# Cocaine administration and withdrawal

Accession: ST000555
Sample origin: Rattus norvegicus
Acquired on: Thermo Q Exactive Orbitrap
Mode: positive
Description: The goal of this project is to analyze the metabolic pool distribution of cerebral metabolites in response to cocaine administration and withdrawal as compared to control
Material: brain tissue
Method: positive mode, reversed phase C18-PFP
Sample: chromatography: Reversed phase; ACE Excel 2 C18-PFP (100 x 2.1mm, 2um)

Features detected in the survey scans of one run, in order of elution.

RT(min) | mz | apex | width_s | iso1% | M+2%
0.64 | 625.8 | 5.1e4 | 3 | - | -
0.64 | 651.0 | 5.0e4 | 3 | - | -
0.64 | 716.5 | 4.9e4 | 3 | - | -
0.64 | 860.6 | 4.9e4 | 2 | - | -
0.64 | 836.0 | 4.9e4 | 3 | - | -
0.64 | 854.8 | 4.9e4 | 3 | - | -
0.64 | 855.6 | 4.8e4 | 3 | 82 | -
0.64 | 937.4 | 4.8e4 | 3 | - | -
0.64 | 640.7 | 4.8e4 | 3 | - | -
0.64 | 877.7 | 4.8e4 | 2 | 84 | -
0.64 | 906.9 | 4.7e4 | 4 | - | -
0.64 | 921.9 | 4.7e4 | 2 | 51 | -
0.64 | 792.6 | 4.6e4 | 3 | - | -
0.64 | 811.5 | 4.6e4 | 3 | 68 | -
0.64 | 539.8 | 4.6e4 | 3 | - | -
0.64 | 705.5 | 4.5e4 | 2 | - | -
0.64 | 660.4 | 4.5e4 | 3 | - | -
0.64 | 572.9 | 4.4e4 | 3 | - | -
0.64 | 847.5 | 4.4e4 | 2 | 64 | -
0.64 | 859.5 | 4.4e4 | 3 | - | -
0.64 | 849.2 | 4.3e4 | 3 | - | -
0.64 | 531.5 | 4.3e4 | 3 | - | -
0.64 | 698.0 | 4.3e4 | 3 | - | -
0.64 | 568.6 | 4.3e4 | 3 | - | -
0.64 | 624.7 | 4.3e4 | 4 | - | -
0.64 | 706.5 | 4.3e4 | 3 | - | -
0.64 | 673.6 | 4.3e4 | 2 | - | -
0.64 | 779.4 | 4.2e4 | 3 | - | -
0.64 | 688.8 | 4.2e4 | 3 | - | -
0.64 | 676.8 | 4.1e4 | 1 | - | -
0.64 | 544.7 | 4.0e4 | 6 | - | -
0.64 | 707.7 | 4.0e4 | 4 | - | -
0.64 | 817.7 | 4.0e4 | 4 | - | -
0.64 | 582.9 | 4.0e4 | 4 | - | -
0.64 | 636.7 | 4.0e4 | 3 | - | -
0.64 | 771.5 | 3.9e4 | 6 | - | -
0.64 | 931.2 | 3.9e4 | 2 | - | -
0.64 | 833.0 | 3.8e4 | 3 | - | -
0.64 | 765.6 | 3.8e4 | 4 | - | -
0.64 | 546.0 | 3.8e4 | 4 | - | -
